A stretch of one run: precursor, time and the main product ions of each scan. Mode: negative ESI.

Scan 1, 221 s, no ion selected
mz	Rel. Int.
532.1	1.00
360.6	0.52
473.6	0.52
385.2	0.43
398.8	0.35
418.0	0.17
334.3	0.13
539.5	0.09

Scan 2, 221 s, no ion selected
mz	Rel. Int.
359.0	1.00
532.0	0.90
319.9	0.87
512.0	0.70
502.2	0.33
314.0	0.27
336.0	0.27
432.2	0.27
339.7	0.17
463.5	0.13
547.0	0.13

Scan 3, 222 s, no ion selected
mz	Rel. Int.
428.8	1.00
314.6	0.87
387.2	0.65
323.8	0.57
302.8	0.35
443.2	0.35
399.1	0.26
532.4	0.22
418.8	0.17

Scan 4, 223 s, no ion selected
mz	Rel. Int.
383.0	1.00
315.0	0.58
358.0	0.56
398.1	0.39
602.3	0.39
452.3	0.31
532.3	0.25
404.6	0.17
431.0	0.11

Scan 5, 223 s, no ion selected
mz	Rel. Int.
407.2	1.00
540.7	0.50
332.2	0.28
465.3	0.22
491.4	0.19
398.8	0.11
338.5	0.06
532.5	0.06

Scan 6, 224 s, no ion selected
mz	Rel. Int.
452.2	1.00
323.4	0.79
630.6	0.16
314.7	0.08

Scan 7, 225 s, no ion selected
mz	Rel. Int.
452.2	1.00
543.0	0.54
407.0	0.46
429.4	0.46
387.2	0.26
473.4	0.26
318.5	0.10

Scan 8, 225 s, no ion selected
mz	Rel. Int.
301.7	1.00
513.3	0.50
404.8	0.33
451.5	0.33
339.5	0.17

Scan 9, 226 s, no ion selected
mz	Rel. Int.
378.7	1.00
419.2	0.95
428.1	0.57
470.5	0.29
476.6	0.29
492.5	0.29
452.8	0.19

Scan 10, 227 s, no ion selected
mz	Rel. Int.
454.0	1.00
340.7	0.79
359.0	0.69
464.2	0.38
540.0	0.31
301.6	0.28
402.0	0.26
315.3	0.23
380.0	0.10
446.0	0.10
645.5	0.10
422.5	0.05

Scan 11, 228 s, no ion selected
mz	Rel. Int.
359.1	1.00
322.9	0.37
302.7	0.27
405.3	0.27
513.0	0.18
427.9	0.16
532.5	0.12
341.2	0.08
433.2	0.08
418.3	0.06

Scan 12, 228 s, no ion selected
mz	Rel. Int.
358.0	1.00
321.1	0.97
452.0	0.94
340.0	0.69
466.6	0.34
399.2	0.29
301.4	0.17
470.5	0.17
348.0	0.11

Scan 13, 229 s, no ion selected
mz	Rel. Int.
452.0	1.00
337.8	0.71
483.0	0.32
301.2	0.29
540.8	0.29
324.6	0.21
346.5	0.21
378.4	0.21
490.6	0.21

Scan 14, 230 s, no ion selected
mz	Rel. Int.
418.6	1.00
452.8	0.31
541.0	0.29
491.8	0.19
401.0	0.15
397.4	0.12
323.2	0.08
338.5	0.08
428.8	0.08
432.0	0.08

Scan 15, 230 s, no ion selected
mz	Rel. Int.
365.0	1.00
452.1	0.86
358.0	0.56
627.8	0.42
402.0	0.33
336.2	0.22
408.0	0.22
386.6	0.19
318.3	0.17
400.0	0.17
511.7	0.17
591.6	0.17

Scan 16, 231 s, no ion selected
mz	Rel. Int.
452.3	1.00
319.2	0.68
301.5	0.36
540.8	0.30
678.8	0.18
487.2	0.11
429.5	0.05

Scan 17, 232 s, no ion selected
mz	Rel. Int.
452.3	1.00
363.0	0.79
405.1	0.56
315.0	0.44
427.3	0.44
443.4	0.44
531.9	0.38
354.6	0.35
378.0	0.35
392.8	0.29
318.7	0.18
765.4	0.18
397.7	0.15
460.3	0.09

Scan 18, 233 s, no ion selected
mz	Rel. Int.
398.9	1.00
532.0	0.66
452.8	0.53
405.3	0.44
540.1	0.44
340.0	0.41
359.9	0.41
366.4	0.38
301.8	0.31
315.6	0.31
446.0	0.28
488.5	0.22
324.6	0.19
481.4	0.19
391.6	0.16

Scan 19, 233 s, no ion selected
mz	Rel. Int.
452.0	1.00
358.8	0.45
410.3	0.22
340.2	0.18
524.0	0.18
301.4	0.09
540.3	0.09
446.8	0.08
533.6	0.08

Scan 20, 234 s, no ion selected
mz	Rel. Int.
387.0	1.00
452.2	0.93
339.1	0.70
473.0	0.70
508.0	0.30
540.8	0.23

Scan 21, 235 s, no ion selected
mz	Rel. Int.
452.2	1.00
540.2	0.41
342.1	0.31
402.0	0.30
315.3	0.28
535.2	0.19
422.0	0.17
387.4	0.11
524.8	0.09
528.3	0.09
302.5	0.04
491.5	0.04

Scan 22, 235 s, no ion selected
mz	Rel. Int.
452.2	1.00
323.1	0.79
358.7	0.51
302.7	0.41
347.1	0.21
386.9	0.16
354.8	0.13
391.2	0.13
315.4	0.12
524.5	0.12
319.6	0.07
534.4	0.07
394.6	0.05
486.0	0.05
446.5	0.03

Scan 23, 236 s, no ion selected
mz	Rel. Int.
452.6	1.00
340.9	0.19
519.0	0.16
540.1	0.15
314.0	0.13
398.9	0.13
405.0	0.13
358.9	0.12
689.6	0.11
524.4	0.05
301.3	0.03
322.7	0.03
424.7	0.03
363.5	0.02

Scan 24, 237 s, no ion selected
mz	Rel. Int.
452.2	1.00
532.5	0.39
358.8	0.30
344.0	0.22
473.2	0.20
402.0	0.16
463.2	0.15
540.6	0.15
553.6	0.15
587.0	0.12
321.6	0.11
326.0	0.11
391.8	0.09
315.0	0.08
379.4	0.08
418.5	0.03

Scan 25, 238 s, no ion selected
mz	Rel. Int.
452.4	1.00
512.3	0.52
321.3	0.49
492.0	0.43
483.6	0.27
540.7	0.19
392.2	0.14
418.4	0.14
642.8	0.13
436.6	0.08
372.0	0.06
934.8	0.06
530.5	0.03

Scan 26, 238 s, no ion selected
mz	Rel. Int.
452.3	1.00
404.5	0.36
392.4	0.26
519.0	0.22
320.0	0.21
424.2	0.19
540.1	0.19
932.2	0.16
384.3	0.15
462.0	0.13
358.9	0.12
335.2	0.11
340.7	0.09
480.7	0.09
584.1	0.06
960.5	0.04

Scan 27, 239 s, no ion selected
mz	Rel. Int.
452.2	1.00
540.4	0.79
402.8	0.39
392.7	0.27
434.8	0.20
326.6	0.16
358.8	0.16
398.8	0.16
371.5	0.08
387.3	0.08
656.3	0.08
560.0	0.05
719.0	0.05
302.7	0.04
340.7	0.04
409.7	0.04

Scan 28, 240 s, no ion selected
mz	Rel. Int.
452.2	1.00
390.8	0.32
321.8	0.18
358.9	0.18
540.5	0.13
338.9	0.12
470.9	0.12
401.6	0.09
566.0	0.07
620.8	0.07
480.1	0.06
549.0	0.05
718.9	0.05
367.2	0.04
532.5	0.04

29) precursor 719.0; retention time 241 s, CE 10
mz	Rel. Int.
718.8	1.00
678.9	0.48
475.0	0.29
514.9	0.26
345.0	0.24
698.8	0.23
700.9	0.23
375.0	0.22
554.9	0.22
658.9	0.22
494.9	0.21
595.0	0.21
619.0	0.21
534.9	0.20
305.1	0.19
325.0	0.18
447.0	0.18
551.0	0.18
578.8	0.18
508.9	0.17
454.9	0.16
450.9	0.15
538.9	0.14
386.9	0.14
383.0	0.13
428.9	0.12
465.9	0.12
473.0	0.12

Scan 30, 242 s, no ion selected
mz	Rel. Int.
452.1	1.00
339.8	0.33
403.8	0.28
324.7	0.27
540.4	0.22
513.0	0.20
319.6	0.11
604.4	0.11
424.0	0.09
574.8	0.09
444.2	0.08
437.9	0.07
358.8	0.06
328.0	0.04

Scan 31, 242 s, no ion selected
mz	Rel. Int.
452.2	1.00
540.2	0.75
403.3	0.37
339.8	0.22
392.4	0.18
470.0	0.18
480.6	0.16
523.8	0.15
358.6	0.12
314.8	0.11
814.8	0.10
302.4	0.08
475.0	0.04
428.5	0.02

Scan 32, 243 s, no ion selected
mz	Rel. Int.
452.3	1.00
408.9	0.22
340.2	0.21
540.4	0.20
577.0	0.13
480.2	0.12
361.9	0.09
392.8	0.06
333.2	0.05
359.3	0.03
302.8	0.03
425.8	0.03
883.5	0.03
715.5	0.01

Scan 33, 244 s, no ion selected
mz	Rel. Int.
452.2	1.00
392.5	0.27
540.2	0.24
315.0	0.17
402.5	0.15
457.0	0.13
321.1	0.10
409.5	0.09
301.4	0.07
575.0	0.07
354.2	0.06
938.0	0.05
386.7	0.03
761.8	0.03
532.3	0.02

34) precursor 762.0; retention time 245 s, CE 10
mz	Rel. Int.
561.5	1.00
761.9	0.98
563.6	0.84
762.4	0.53
701.9	0.46
741.9	0.41
323.0	0.40
517.8	0.36
577.9	0.36
661.9	0.36
502.8	0.34
618.0	0.34
417.0	0.31
354.9	0.29
406.0	0.27
508.9	0.26
305.2	0.25
537.9	0.25
510.0	0.24
556.0	0.24
582.0	0.24
552.0	0.22
485.9	0.21
498.0	0.21
722.0	0.21
582.5	0.20
535.9	0.19
585.9	0.19

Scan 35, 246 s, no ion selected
mz	Rel. Int.
452.2	1.00
540.3	0.34
391.5	0.22
401.6	0.22
424.9	0.13
314.1	0.10
342.4	0.09
378.4	0.09
730.0	0.08
473.8	0.05
444.0	0.04
458.0	0.04
480.2	0.04
358.5	0.03
524.3	0.03

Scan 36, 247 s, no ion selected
mz	Rel. Int.
392.6	1.00
480.0	0.64
540.3	0.53
340.6	0.41
452.1	0.36
402.2	0.28
358.6	0.17
781.6	0.12
302.0	0.10
315.5	0.08
524.2	0.06
365.3	0.04
323.5	0.03

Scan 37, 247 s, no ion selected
mz	Rel. Int.
540.2	1.00
401.7	0.51
452.1	0.40
532.4	0.21
392.3	0.20
679.2	0.17
321.3	0.16
524.2	0.15
481.9	0.13
415.2	0.12
340.0	0.09
404.9	0.08

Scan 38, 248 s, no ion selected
mz	Rel. Int.
358.8	1.00
399.7	0.97
452.1	0.94
522.9	0.82
321.8	0.79
540.2	0.73
342.2	0.48
303.9	0.42
365.5	0.36
696.0	0.36
531.8	0.27
438.9	0.18
507.4	0.18
761.4	0.18
491.8	0.12
536.0	0.12
445.3	0.09
348.5	0.06
431.5	0.06

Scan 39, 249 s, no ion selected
mz	Rel. Int.
386.8	1.00
540.2	0.68
339.2	0.59
428.3	0.51
452.2	0.44
404.8	0.30
806.0	0.30
393.4	0.28
479.9	0.28
321.2	0.21
313.5	0.17
524.6	0.17
418.6	0.10
445.0	0.08
596.0	0.06
302.3	0.04

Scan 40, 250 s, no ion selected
mz	Rel. Int.
540.7	1.00
452.2	0.69
524.2	0.60
340.6	0.31
359.7	0.23
486.2	0.22
302.9	0.21
362.6	0.21
409.2	0.21
392.7	0.18
553.3	0.12
804.2	0.10
323.3	0.08
435.4	0.08
319.4	0.06
443.3	0.04
775.7	0.04
368.5	0.03
672.5	0.03

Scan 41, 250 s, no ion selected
mz	Rel. Int.
540.7	1.00
452.2	0.77
407.5	0.25
363.3	0.22
380.0	0.21
322.8	0.17
314.6	0.15
416.3	0.10
358.9	0.09
423.2	0.09
524.2	0.09
480.0	0.08
387.0	0.05
338.2	0.03
354.2	0.03
390.0	0.03
582.0	0.03
778.0	0.03

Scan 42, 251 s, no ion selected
mz	Rel. Int.
540.3	1.00
452.2	0.95
393.4	0.31
402.2	0.27
424.0	0.27
670.8	0.26
338.8	0.24
376.8	0.21
388.0	0.10
480.3	0.10
524.5	0.10
531.6	0.09
471.3	0.08
324.0	0.05

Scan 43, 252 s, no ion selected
mz	Rel. Int.
452.1	1.00
540.2	0.84
481.7	0.43
371.0	0.25
777.4	0.20
342.0	0.14
359.5	0.14
472.3	0.12
524.6	0.11
602.6	0.08
947.0	0.08
386.8	0.07
404.0	0.07
409.0	0.07
334.5	0.06
419.4	0.05
661.4	0.05
434.5	0.03

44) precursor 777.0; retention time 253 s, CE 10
mz	Rel. Int.
776.8	1.00
612.9	0.55
676.8	0.47
756.9	0.37
572.9	0.36
736.9	0.33
616.9	0.32
459.0	0.31
696.9	0.29
527.0	0.28
502.9	0.27
716.9	0.24
490.9	0.22
636.9	0.22
532.9	0.21
530.9	0.20
391.0	0.19
562.9	0.19
592.9	0.19
507.0	0.18
513.0	0.18
590.9	0.18
424.9	0.17
505.0	0.17
329.2	0.17
570.9	0.16
610.9	0.16
632.8	0.16

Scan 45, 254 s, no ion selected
mz	Rel. Int.
540.3	1.00
390.0	0.35
489.6	0.32
358.7	0.29
452.4	0.29
524.1	0.26
382.5	0.21
532.3	0.19
481.1	0.16
467.0	0.11
399.2	0.10
424.8	0.10
506.4	0.09
314.3	0.08
418.6	0.06
324.0	0.05
340.5	0.05
408.0	0.05

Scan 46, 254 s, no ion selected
mz	Rel. Int.
540.4	1.00
452.4	0.25
778.0	0.20
335.1	0.12
651.5	0.12
902.5	0.12
404.6	0.10
480.2	0.10
396.8	0.08
410.8	0.08
760.9	0.08
392.5	0.07
378.8	0.05
321.8	0.04
362.0	0.04
301.7	0.03
338.3	0.03

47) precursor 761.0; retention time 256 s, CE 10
mz	Rel. Int.
760.9	1.00
700.9	0.63
576.9	0.59
596.9	0.54
641.0	0.54
574.9	0.49
442.9	0.44
554.8	0.39
680.8	0.37
440.9	0.36
720.9	0.36
472.9	0.34
635.0	0.33
515.0	0.28
612.9	0.28
516.9	0.28
534.9	0.28
551.0	0.27
620.9	0.27
460.9	0.25
616.9	0.25
560.9	0.24
532.9	0.24
742.9	0.24
485.0	0.22
594.9	0.22
448.9	0.21
361.1	0.20

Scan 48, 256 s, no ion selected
mz	Rel. Int.
540.2	1.00
452.1	0.66
419.2	0.32
427.0	0.31
385.0	0.27
358.6	0.22
319.1	0.21
406.5	0.21
302.1	0.19
971.0	0.19
524.2	0.16
446.8	0.13
377.4	0.08
341.4	0.06
322.4	0.05
553.2	0.05
480.5	0.03

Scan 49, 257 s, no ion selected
mz	Rel. Int.
540.3	1.00
358.9	0.36
452.8	0.34
529.1	0.30
480.4	0.27
319.7	0.18
533.0	0.16
397.7	0.14
302.1	0.13
340.0	0.08
401.2	0.07
393.2	0.05
577.2	0.04
806.7	0.03

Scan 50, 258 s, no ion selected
mz	Rel. Int.
540.4	1.00
359.0	0.32
452.1	0.30
464.9	0.20
480.2	0.17
319.5	0.15
524.0	0.11
506.7	0.10
605.0	0.10
336.0	0.09
498.5	0.09
920.0	0.09
761.4	0.06
779.0	0.05
399.3	0.03
424.3	0.03
471.5	0.02

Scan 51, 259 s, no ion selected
mz	Rel. Int.
540.4	1.00
572.8	0.10
343.8	0.07
524.0	0.07
367.0	0.06
480.2	0.05
452.3	0.05
320.4	0.05
403.2	0.03
408.0	0.02
469.4	0.02
544.6	0.02
390.0	0.01

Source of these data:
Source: Mus musculus
Instrument: ABI Sciex 5500 QTrap
Study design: Lipidomics of mouse embryonic lenses at E18.5 comparing Gpx4 knockout with wild type to test how GPX4 loss affects phospholipids and oxidized phospholipids. Four pooled lens samples per genotype were each acquired with three scan types.
Run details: genotype: Gpx4 knockout; material: embryonic eye lens; method: precursor scan 255, negative mode, C18; time: embryonic day 18.5; chromatography: Reversed phase; Thermo Accucore C18 (100 x 4.6mm, 2um)
Study: Deficiency in glutathione peroxidase 4 (GPX4) results in abnormal lens development and newborn cataract
